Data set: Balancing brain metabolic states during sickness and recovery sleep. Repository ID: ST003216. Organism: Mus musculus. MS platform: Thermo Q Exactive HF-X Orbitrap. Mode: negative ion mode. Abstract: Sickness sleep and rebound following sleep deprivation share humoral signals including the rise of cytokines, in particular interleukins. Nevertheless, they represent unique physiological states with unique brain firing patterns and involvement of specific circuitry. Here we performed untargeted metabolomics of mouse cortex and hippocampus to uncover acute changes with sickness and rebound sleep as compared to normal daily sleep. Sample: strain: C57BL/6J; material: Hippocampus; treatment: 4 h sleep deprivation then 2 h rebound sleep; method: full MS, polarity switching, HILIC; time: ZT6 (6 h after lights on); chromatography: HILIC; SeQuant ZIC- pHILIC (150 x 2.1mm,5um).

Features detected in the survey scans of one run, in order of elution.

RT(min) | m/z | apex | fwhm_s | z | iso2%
11.91 | 219.1753 | 3.5e6 | 31 | - | -
11.91 | 174.9622 | 1.9e6 | 15 | - | -
11.91 | 101.0243 | 6.8e5 | 311 | - | -
11.91 | 496.9422 | 3.3e5 | 7 | - | -
11.93 | 157.1232 | 4.3e6 | 10 | - | -
11.93 | 332.9100 | 1.5e6 | 69 | - | -
11.93 | 890.7875 | 3.6e5 | 11 | - | -
11.93 | 406.8403 | 3.4e5 | 24 | - | -
11.95 | 521.9835 | 6.5e5 | 8 | - | -
11.97 | 176.9606 | 4.2e6 | 25 | - | -
11.97 | 350.9080 | 7.3e5 | 45 | - | -
11.97 | 579.0271 | 4.3e5 | 10 | - | -
11.97 | 174.9468 | 3.6e5 | 13 | - | -
11.99 | 157.1234 | 3.9e6 | 9 | - | -
11.99 | 168.9907 | 2.0e6 | 8 | - | -
11.99 | 129.0192 | 8.5e5 | 12 | - | -
11.99 | 151.0399 | 7.8e5 | 252 | - | -
11.99 | 216.9341 | 4.1e5 | 62 | - | -
12.00 | 338.9885 | 3.5e6 | 8 | 1 | 3
12.00 | 129.0920 | 2.6e6 | 11 | - | -
12.00 | 514.9526 | 1.0e6 | 8 | - | -
12.00 | 327.8396 | 3.7e5 | 13 | - | -
12.00 | 173.0091 | 3.6e5 | 11 | - | -
12.02 | 202.9430 | 3.5e5 | 19 | - | -
12.06 | 121.0294 | 4.1e6 | 26 | - | -
12.06 | 237.0074 | 5.2e5 | 9 | - | -
12.08 | 138.0195 | 3.8e6 | 11 | - | -
12.08 | 174.9521 | 2.7e6 | 17 | - | -
12.08 | 174.9751 | 2.2e6 | 17 | - | -
12.08 | 174.9397 | 1.1e6 | 4 | - | -
12.08 | 156.9617 | 6.5e5 | 12 | - | -
12.08 | 334.8893 | 5.6e5 | 37 | - | -
12.08 | 350.9736 | 3.8e5 | 15 | - | -
12.08 | 177.9256 | 3.2e5 | 28 | - | -
12.10 | 101.0607 | 4.2e6 | 11 | - | -
12.10 | 174.9363 | 1.1e6 | 6 | - | -
12.15 | 219.1753 | 3.2e6 | 7 | - | -
12.17 | 96.9695 | 2.4e6 | 6 | - | -
12.19 | 84.0090 | 1.8e6 | 6 | - | -
12.19 | 236.9123 | 1.2e6 | 9 | - | -
12.21 | 156.9298 | 6.2e5 | 11 | - | -
12.23 | 101.0607 | 4.2e6 | 10 | - | -
12.23 | 138.0196 | 3.8e6 | 10 | - | -
12.23 | 73.0294 | 1.9e6 | 10 | - | -
12.23 | 156.9423 | 7.6e5 | 22 | - | -
12.23 | 350.8673 | 3.5e5 | 16 | - | -
12.25 | 219.1753 | 3.5e6 | 24 | - | -
12.25 | 174.9524 | 2.5e6 | 28 | - | -
12.25 | 174.9385 | 2.0e6 | 9 | - | -
12.27 | 87.0451 | 3.4e6 | 31 | - | -
12.27 | 96.9695 | 2.5e6 | 4 | - | -
12.27 | 214.9365 | 2.2e6 | 15 | - | -
12.27 | 112.0515 | 1.7e6 | 58 | - | -
12.27 | 275.8818 | 7.5e5 | 104 | 1 | -
12.27 | 889.8032 | 3.8e5 | 13 | - | -
12.27 | 170.9970 | 2.9e5 | 139 | - | -
12.28 | 143.1076 | 3.4e6 | 9 | - | -
12.28 | 174.9359 | 5.1e5 | 7 | - | -
12.28 | 534.8704 | 3.9e5 | 114 | - | -
12.28 | 256.8713 | 3.5e5 | 54 | - | -
12.30 | 174.9477 | 3.9e5 | 16 | - | -
12.32 | 73.0294 | 1.9e6 | 8 | - | -
12.32 | 84.0090 | 1.8e6 | 9 | - | -
12.32 | 350.9730 | 4.2e5 | 30 | - | -
12.34 | 96.9695 | 2.6e6 | 19 | - | -
12.34 | 174.9749 | 2.0e6 | 25 | - | -
12.34 | 166.9935 | 1.3e6 | 88 | - | -
12.34 | 93.0012 | 1.0e6 | 166 | - | -
12.34 | 174.9988 | 3.5e5 | 12 | - | -
12.36 | 157.1232 | 4.5e6 | 18 | - | -
12.36 | 143.1076 | 3.2e6 | 4 | - | -
12.36 | 156.9425 | 6.7e5 | 37 | - | -
12.36 | 156.9618 | 5.9e5 | 6 | - | -
12.36 | 237.1243 | 4.1e5 | 90 | - | -
12.40 | 121.0294 | 4.2e6 | 17 | - | -
12.40 | 87.0450 | 3.4e6 | 17 | - | -
12.40 | 176.9606 | 3.1e6 | 24 | - | -
12.40 | 255.2328 | 1.9e6 | 8 | 1 | -
12.40 | 178.9151 | 1.0e6 | 18 | - | -
12.42 | 101.0607 | 4.2e6 | 11 | - | -
12.42 | 93.0345 | 4.2e6 | 20 | - | -
12.42 | 143.1076 | 3.3e6 | 15 | - | -
12.43 | 266.8973 | 4.1e5 | 13 | - | -
12.45 | 165.0407 | 4.3e5 | 72 | - | -
12.47 | 336.8686 | 2.7e6 | 21 | - | -
12.47 | 214.9366 | 2.0e6 | 11 | - | -
12.47 | 166.9935 | 1.2e6 | 9 | - | -
12.47 | 512.8324 | 7.8e5 | 22 | - | -
12.47 | 358.8378 | 6.0e5 | 18 | - | -
12.49 | 158.1265 | 5.2e5 | 149 | - | -
12.53 | 115.0763 | 4.6e6 | 8 | - | -
12.53 | 101.0607 | 4.2e6 | 7 | - | -
12.53 | 156.9493 | 5.8e5 | 21 | - | -
12.53 | 174.9986 | 2.9e5 | 13 | - | -
12.56 | 129.0920 | 2.7e6 | 30 | - | -
12.56 | 171.1390 | 1.7e6 | 166 | - | -
12.58 | 101.0607 | 4.2e6 | 15 | - | -
12.58 | 89.0243 | 1.1e6 | 55 | - | -
12.60 | 350.9088 | 5.8e5 | 29 | - | -
12.60 | 350.9084 | 4.9e5 | 45 | - | -
12.66 | 115.0763 | 4.6e6 | 13 | - | -
12.66 | 143.1076 | 3.3e6 | 11 | - | -
12.66 | 726.7947 | 2.3e6 | 113 | - | -
12.68 | 174.9377 | 1.8e6 | 16 | - | -
12.68 | 156.9296 | 5.9e5 | 40 | - | -
12.68 | 302.0516 | 5.8e5 | 9 | 1 | -
12.68 | 350.8658 | 3.4e5 | 42 | - | -
12.70 | 320.0621 | 1.7e6 | 8 | 1 | -
12.70 | 112.0515 | 1.6e6 | 37 | - | -
12.70 | 496.0263 | 1.5e6 | 9 | 1 | 5
12.70 | 174.9697 | 3.6e5 | 12 | - | -
12.70 | 240.0513 | 3.1e5 | 9 | - | -
12.73 | 93.0345 | 4.0e6 | 4 | - | -
12.75 | 121.0294 | 4.0e6 | 6 | - | -
12.75 | 87.0450 | 3.2e6 | 12 | - | -
12.77 | 219.1753 | 3.4e6 | 12 | - | -
12.77 | 152.0352 | 6.6e5 | 394 | - | -
12.77 | 174.9435 | 4.8e5 | 42 | - | -
12.81 | 166.9936 | 1.5e6 | 20 | - | -
12.81 | 237.9076 | 9.8e5 | 9 | - | -
12.81 | 218.8984 | 3.1e5 | 18 | - | -
12.83 | 121.0294 | 4.2e6 | 7 | - | -
12.83 | 138.0197 | 3.3e6 | 8 | - | -
12.85 | 87.0450 | 3.3e6 | 7 | - | -
12.85 | 176.9606 | 2.7e6 | 40 | - | -
12.85 | 174.9610 | 1.5e6 | 31 | - | -
12.86 | 93.0345 | 4.2e6 | 11 | - | -
12.86 | 96.9695 | 2.3e6 | 31 | - | -
12.86 | 174.9523 | 1.8e6 | 20 | - | -
12.86 | 174.9775 | 4.6e5 | 6 | - | -
12.92 | 87.0451 | 2.9e6 | 10 | - | -
12.92 | 73.0294 | 1.9e6 | 15 | - | -
12.96 | 129.0921 | 2.5e6 | 11 | - | -
12.96 | 214.9365 | 1.8e6 | 9 | - | -
12.98 | 138.0195 | 3.7e6 | 16 | - | -
12.98 | 112.0515 | 1.5e6 | 6 | - | -
12.98 | 166.9936 | 1.3e6 | 12 | - | -
12.98 | 112.9371 | 1.2e6 | 12 | - | -
12.98 | 288.9010 | 3.5e5 | 12 | - | -
12.99 | 129.0920 | 2.7e6 | 20 | - | -
12.99 | 174.9752 | 1.6e6 | 9 | - | -
12.99 | 106.0409 | 3.3e5 | 7 | - | -
13.01 | 121.0294 | 4.1e6 | 8 | - | -
13.05 | 174.9389 | 9.4e5 | 6 | - | -
13.07 | 219.1753 | 3.3e6 | 18 | - | -
13.07 | 214.9365 | 1.6e6 | 10 | - | -
13.07 | 174.9753 | 1.5e6 | 6 | - | -
13.07 | 158.4332 | 3.0e5 | 9 | - | -
13.09 | 174.9523 | 1.7e6 | 28 | - | -
13.09 | 317.8738 | 1.5e6 | 9 | - | -
13.09 | 112.0515 | 1.5e6 | 6 | 1 | -
13.09 | 146.0458 | 2.9e5 | 104 | - | -
13.11 | 94.9902 | 3.9e6 | 10 | - | -
13.13 | 138.0195 | 3.8e6 | 7 | - | -
13.13 | 112.0515 | 1.7e6 | 6 | 1 | -
13.14 | 115.0763 | 4.6e6 | 4 | - | -
13.14 | 143.1076 | 3.4e6 | 17 | - | -
13.14 | 96.9695 | 2.4e6 | 7 | - | -
13.14 | 84.0090 | 1.9e6 | 30 | 1 | -
13.14 | 174.9610 | 1.4e6 | 156 | - | -
13.14 | 179.0559 | 1.4e6 | 64 | - | -
13.14 | 626.8396 | 2.9e5 | 11 | - | -
13.18 | 121.0294 | 4.0e6 | 6 | - | -
13.18 | 156.9421 | 4.5e5 | 15 | - | -
13.20 | 112.0515 | 1.6e6 | 9 | - | -
13.20 | 174.9636 | 4.8e5 | 12 | - | -
13.20 | 902.7583 | 3.7e5 | 19 | - | -
13.22 | 101.0607 | 4.2e6 | 9 | - | -
13.22 | 138.0195 | 3.7e6 | 9 | - | -
13.22 | 156.9302 | 5.0e5 | 17 | - | -
13.22 | 165.0192 | 3.9e5 | 25 | - | -
13.24 | 174.9378 | 1.6e6 | 18 | - | -
13.24 | 156.9429 | 4.8e5 | 30 | - | -
13.24 | 350.9093 | 4.6e5 | 44 | - | -
13.24 | 350.8681 | 3.4e5 | 15 | - | -
13.26 | 96.9695 | 2.1e6 | 29 | - | -
13.26 | 174.9525 | 1.6e6 | 26 | - | -
13.28 | 84.0090 | 1.9e6 | 16 | - | -
13.28 | 174.9686 | 3.1e5 | 13 | - | -
13.29 | 115.0763 | 4.5e6 | 7 | - | -
13.29 | 121.0293 | 4.1e6 | 6 | - | -
13.29 | 174.9646 | 3.2e5 | 11 | - | -
13.31 | 93.0345 | 4.3e6 | 28 | - | -
13.31 | 174.9747 | 1.5e6 | 9 | - | -
13.31 | 156.9618 | 4.7e5 | 11 | - | -
13.31 | 350.9726 | 3.2e5 | 12 | - | -
13.33 | 138.0195 | 3.5e6 | 9 | - | -
13.33 | 129.0920 | 2.6e6 | 18 | - | -
13.33 | 397.8400 | 4.2e5 | 10 | - | -
13.33 | 801.8221 | 3.3e5 | 39 | - | -
13.37 | 101.0607 | 4.2e6 | 4 | - | -
13.37 | 84.0090 | 1.6e6 | 3 | - | -
13.37 | 174.9524 | 1.5e6 | 11 | - | -
13.37 | 174.9757 | 1.3e6 | 7 | - | -
13.37 | 174.9701 | 2.9e5 | 21 | - | -
13.39 | 121.0294 | 4.2e6 | 6 | - | -
13.39 | 93.0345 | 4.2e6 | 12 | - | -
13.39 | 87.0451 | 3.2e6 | 8 | - | -
13.41 | 94.9903 | 4.0e6 | 10 | - | -
13.41 | 219.1753 | 3.5e6 | 22 | - | -
13.41 | 143.1076 | 3.3e6 | 7 | - | -
13.43 | 101.0607 | 4.4e6 | 4 | - | -
13.43 | 87.0451 | 2.9e6 | 4 | - | -
13.43 | 156.9301 | 4.4e5 | 13 | - | -
13.44 | 350.9087 | 4.5e5 | 29 | - | -
13.44 | 350.8675 | 2.9e5 | 13 | - | -
13.48 | 174.9521 | 1.7e6 | 13 | - | -
13.48 | 174.9745 | 1.3e6 | 7 | - | -
13.48 | 145.0981 | 5.4e5 | 12 | - | -
13.50 | 84.0090 | 1.8e6 | 20 | - | -
13.50 | 112.0515 | 1.7e6 | 17 | 1 | -
13.52 | 157.1232 | 4.5e6 | 3 | - | -
13.52 | 121.0294 | 4.1e6 | 12 | - | -
13.52 | 219.1753 | 3.3e6 | 4 | - | -
13.52 | 73.0294 | 2.1e6 | 29 | - | -
13.52 | 238.8916 | 1.3e6 | 3 | - | -
13.52 | 166.9936 | 1.3e6 | 24 | - | -
13.54 | 143.1076 | 3.3e6 | 8 | - | -
13.54 | 174.9752 | 1.4e6 | 6 | - | -
13.58 | 118.9420 | 4.9e5 | 4 | - | -
13.59 | 157.1232 | 4.5e6 | 10 | 1 | -
13.59 | 101.0607 | 4.3e6 | 12 | - | -
13.59 | 112.0515 | 1.7e6 | 15 | - | -
13.59 | 174.9523 | 1.6e6 | 20 | - | -
13.59 | 89.0243 | 9.9e5 | 36 | - | -
13.61 | 93.0345 | 4.0e6 | 6 | - | -
13.61 | 138.0195 | 3.7e6 | 20 | - | -
13.61 | 174.9378 | 1.3e6 | 15 | - | -
13.63 | 196.9385 | 1.8e6 | 129 | - | -
13.63 | 171.1390 | 1.6e6 | 11 | - | -
13.63 | 724.8329 | 3.9e5 | 10 | - | -
13.65 | 115.0763 | 4.5e6 | 15 | - | -
13.65 | 143.1076 | 3.2e6 | 6 | - | -
13.65 | 129.0920 | 2.5e6 | 19 | - | -
13.67 | 219.1753 | 3.4e6 | 9 | - | -
13.69 | 414.8555 | 1.3e6 | 11 | - | -
13.69 | 238.8842 | 8.4e5 | 10 | - | -
13.69 | 238.8853 | 7.7e5 | 12 | - | -
13.69 | 238.8607 | 5.1e5 | 10 | - | -
13.71 | 478.7906 | 6.9e5 | 8 | - | -
13.71 | 512.8325 | 5.9e5 | 12 | - | -
13.73 | 654.7552 | 3.0e5 | 6 | - | -
13.74 | 93.0345 | 4.2e6 | 10 | - | -
13.74 | 101.0607 | 4.1e6 | 6 | - | -
13.74 | 143.1076 | 3.2e6 | 4 | - | -
13.74 | 96.9695 | 2.1e6 | 10 | - | -
13.74 | 176.9607 | 2.1e6 | 7 | - | -
13.74 | 209.8932 | 3.7e5 | 9 | - | -
13.74 | 165.0192 | 3.7e5 | 26 | - | -
13.76 | 138.0195 | 3.7e6 | 9 | - | -
13.76 | 219.1753 | 3.4e6 | 6 | - | -
13.76 | 93.0012 | 9.4e5 | 33 | - | -
13.78 | 398.8242 | 3.9e6 | 9 | - | -
13.78 | 198.9085 | 8.2e5 | 10 | - | -
13.80 | 84.0090 | 1.8e6 | 9 | - | -
13.80 | 73.0294 | 1.8e6 | 11 | - | -
13.80 | 174.9525 | 1.3e6 | 21 | - | -
13.84 | 115.0763 | 4.3e6 | 3 | - | -
13.84 | 494.8221 | 2.3e6 | 10 | - | -
13.84 | 174.9766 | 7.1e5 | 7 | - | -
13.84 | 178.9151 | 3.2e5 | 9 | - | -
13.84 | 79.7154 | 3.1e5 | 10 | - | -
13.86 | 138.0196 | 3.6e6 | 6 | - | -
13.86 | 94.9903 | 3.6e6 | 18 | - | -
13.86 | 670.7869 | 1.1e6 | 10 | - | -
13.86 | 516.8038 | 4.0e5 | 9 | - | -
13.87 | 173.1044 | 2.2e6 | 6 | - | -
13.87 | 156.9300 | 3.3e5 | 12 | - | -
13.89 | 101.0607 | 4.2e6 | 10 | - | -
13.89 | 143.1076 | 3.4e6 | 9 | - | -
13.89 | 219.1753 | 3.3e6 | 11 | - | -
13.89 | 96.9695 | 2.2e6 | 8 | - | -
13.89 | 171.1390 | 1.7e6 | 19 | - | -
13.91 | 138.0195 | 3.7e6 | 3 | - | -
13.91 | 183.1125 | 1.5e6 | 6 | - | -
13.95 | 143.1076 | 3.2e6 | 4 | - | -
13.95 | 174.9748 | 1.2e6 | 9 | - | -
13.95 | 131.0825 | 3.8e5 | 13 | - | -
13.95 | 156.9616 | 3.7e5 | 8 | - | -
13.95 | 156.9423 | 3.5e5 | 19 | - | -
13.95 | 700.9970 | 3.1e5 | 12 | - | -
13.95 | 525.0323 | 3.0e5 | 11 | - | -
13.97 | 94.9903 | 3.2e6 | 9 | - | -
13.97 | 173.1044 | 2.7e6 | 9 | 1 | -
13.97 | 96.9695 | 2.2e6 | 3 | - | -
13.97 | 183.1125 | 1.8e6 | 8 | - | -
13.97 | 174.9685 | 2.9e5 | 24 | - | -
13.99 | 87.0451 | 3.2e6 | 15 | - | -
14.01 | 115.0763 | 4.3e6 | 4 | - | -
14.01 | 73.0294 | 1.9e6 | 12 | - | -
14.01 | 174.9760 | 9.7e5 | 7 | - | -
14.02 | 96.9695 | 2.0e6 | 7 | - | -
14.02 | 84.0090 | 1.7e6 | 10 | - | -
14.04 | 176.9607 | 2.1e6 | 19 | - | -
14.06 | 121.0294 | 4.1e6 | 4 | - | -
14.06 | 174.9381 | 1.2e6 | 10 | - | -
14.08 | 101.0607 | 4.0e6 | 13 | - | -
14.08 | 166.9936 | 1.2e6 | 4 | - | -
14.10 | 93.0345 | 4.2e6 | 13 | - | -
14.10 | 118.9421 | 4.0e5 | 11 | - | -
14.10 | 174.9698 | 3.6e5 | 18 | - | -
14.12 | 219.1753 | 3.3e6 | 17 | - | -
14.12 | 350.9332 | 3.9e5 | 92 | - | -
14.14 | 174.9748 | 1.2e6 | 9 | - | -
14.16 | 94.9903 | 3.3e6 | 10 | - | -
14.16 | 87.0451 | 2.9e6 | 7 | - | -
14.16 | 96.9695 | 2.3e6 | 13 | - | -
14.16 | 89.0244 | 9.9e5 | 19 | - | -
14.16 | 156.9429 | 3.8e5 | 9 | - | -
14.17 | 790.8321 | 5.5e5 | 60 | 1 | -
14.17 | 156.9423 | 4.5e5 | 27 | - | -
14.17 | 350.9085 | 4.1e5 | 53 | - | -
14.19 | 174.9521 | 1.5e6 | 39 | - | -
14.21 | 121.0294 | 4.1e6 | 10 | - | -
14.21 | 143.1076 | 3.4e6 | 10 | - | -
14.21 | 87.0451 | 2.9e6 | 3 | - | -
14.21 | 174.9383 | 1.2e6 | 8 | - | -
14.21 | 156.9298 | 3.8e5 | 6 | - | -
14.23 | 129.0919 | 2.3e6 | 4 | - | -
14.25 | 101.0607 | 4.0e6 | 12 | - | -
14.25 | 138.0195 | 3.5e6 | 4 | - | -
14.25 | 94.9902 | 3.2e6 | 4 | - | -
14.25 | 73.0294 | 1.8e6 | 13 | - | -
14.27 | 134.0471 | 1.1e6 | 91 | - | -
14.27 | 966.7966 | 3.6e5 | 52 | - | -
14.29 | 350.9080 | 3.9e5 | 13 | - | -
14.31 | 174.9388 | 9.2e5 | 7 | - | -
14.32 | 129.0920 | 2.4e6 | 12 | - | -
14.32 | 96.9695 | 2.1e6 | 11 | - | -
14.32 | 156.9301 | 3.6e5 | 10 | - | -
14.34 | 78.9590 | 4.1e6 | 13 | - | -
14.34 | 138.0196 | 3.7e6 | 6 | - | -
14.34 | 219.1753 | 3.3e6 | 10 | - | -
14.34 | 84.0090 | 1.8e6 | 12 | - | -
14.34 | 158.9252 | 6.2e5 | 29 | - | -
14.36 | 87.0451 | 3.3e6 | 12 | - | -
14.36 | 174.9432 | 3.4e5 | 15 | - | -
14.36 | 174.9649 | 2.9e5 | 16 | - | -
14.40 | 93.0345 | 4.3e6 | 24 | - | -
14.40 | 143.1076 | 3.5e6 | 12 | - | -
14.40 | 174.9754 | 1.2e6 | 12 | - | -
14.40 | 156.9620 | 4.1e5 | 13 | - | -
14.42 | 156.9498 | 3.7e5 | 28 | - | -
14.44 | 73.0294 | 2.0e6 | 21 | - | -
14.44 | 112.0516 | 1.5e6 | 10 | - | -
14.46 | 138.0196 | 3.9e6 | 11 | - | -
14.46 | 174.9383 | 1.1e6 | 6 | - | -
14.47 | 166.9936 | 1.4e6 | 15 | - | -
14.49 | 174.9521 | 1.3e6 | 26 | - | -
14.49 | 156.9423 | 3.9e5 | 13 | - | -
14.49 | 350.9081 | 3.8e5 | 33 | - | -
14.49 | 174.9491 | 3.4e5 | 19 | - | -
14.51 | 101.0607 | 4.1e6 | 9 | - | -
14.51 | 78.9590 | 3.8e6 | 8 | - | -
14.51 | 143.1076 | 3.4e6 | 8 | - | -
14.51 | 94.9903 | 3.1e6 | 16 | - | -
14.51 | 87.0451 | 3.0e6 | 11 | - | -
14.51 | 96.9695 | 2.1e6 | 13 | - | -
14.51 | 84.0090 | 1.7e6 | 11 | - | -
14.53 | 889.8044 | 3.1e5 | 60 | - | -
14.59 | 176.9607 | 2.0e6 | 10 | - | -
14.61 | 156.9426 | 3.7e5 | 30 | - | -
14.62 | 121.0294 | 4.3e6 | 34 | - | -
14.62 | 174.9748 | 1.0e6 | 6 | - | -
14.64 | 174.9522 | 1.3e6 | 13 | - | -
14.64 | 89.0244 | 9.4e5 | 22 | - | -
14.68 | 138.0196 | 3.5e6 | 11 | - | -
14.68 | 87.0451 | 3.1e6 | 11 | - | -
14.68 | 174.9375 | 1.1e6 | 16 | - | -
14.70 | 78.9590 | 4.0e6 | 17 | - | -
14.70 | 94.9904 | 2.5e6 | 7 | - | -
14.70 | 176.9607 | 2.0e6 | 8 | - | -
14.70 | 102.0560 | 6.8e5 | 47 | - | -
14.72 | 156.9613 | 3.2e5 | 9 | - | -
14.74 | 156.9422 | 4.0e5 | 13 | - | -
14.77 | 115.0764 | 4.4e6 | 15 | - | -
14.77 | 129.0920 | 2.5e6 | 20 | - | -
14.77 | 96.9695 | 2.1e6 | 16 | - | -
14.77 | 84.0090 | 1.9e6 | 22 | - | -
14.77 | 112.0516 | 1.8e6 | 43 | - | -
14.79 | 157.1233 | 4.6e6 | 15 | - | -
14.79 | 143.1077 | 3.4e6 | 21 | - | -
14.79 | 73.0294 | 2.1e6 | 10 | - | -
14.79 | 93.0013 | 9.7e5 | 37 | - | -
14.81 | 101.0607 | 4.1e6 | 13 | - | -
14.81 | 174.9523 | 1.2e6 | 15 | - | -
14.81 | 174.9744 | 1.0e6 | 4 | - | -
14.85 | 94.9806 | 4.6e6 | 6 | - | -
14.85 | 350.9089 | 3.7e5 | 44 | - | -
14.85 | 156.9620 | 3.3e5 | 17 | - | -
14.87 | 115.0763 | 4.5e6 | 4 | - | -
14.87 | 138.0196 | 3.8e6 | 6 | - | -
14.87 | 219.1754 | 3.6e6 | 43 | 1 | 1
14.87 | 129.0920 | 2.5e6 | 4 | - | -
14.87 | 174.9752 | 1.0e6 | 10 | - | -
14.87 | 115.0399 | 9.7e5 | 88 | - | -
14.87 | 358.9064 | 7.2e5 | 253 | - | -
14.89 | 87.0451 | 3.2e6 | 24 | - | -
14.89 | 176.9607 | 1.9e6 | 10 | - | -
14.89 | 174.9386 | 9.9e5 | 6 | - | -
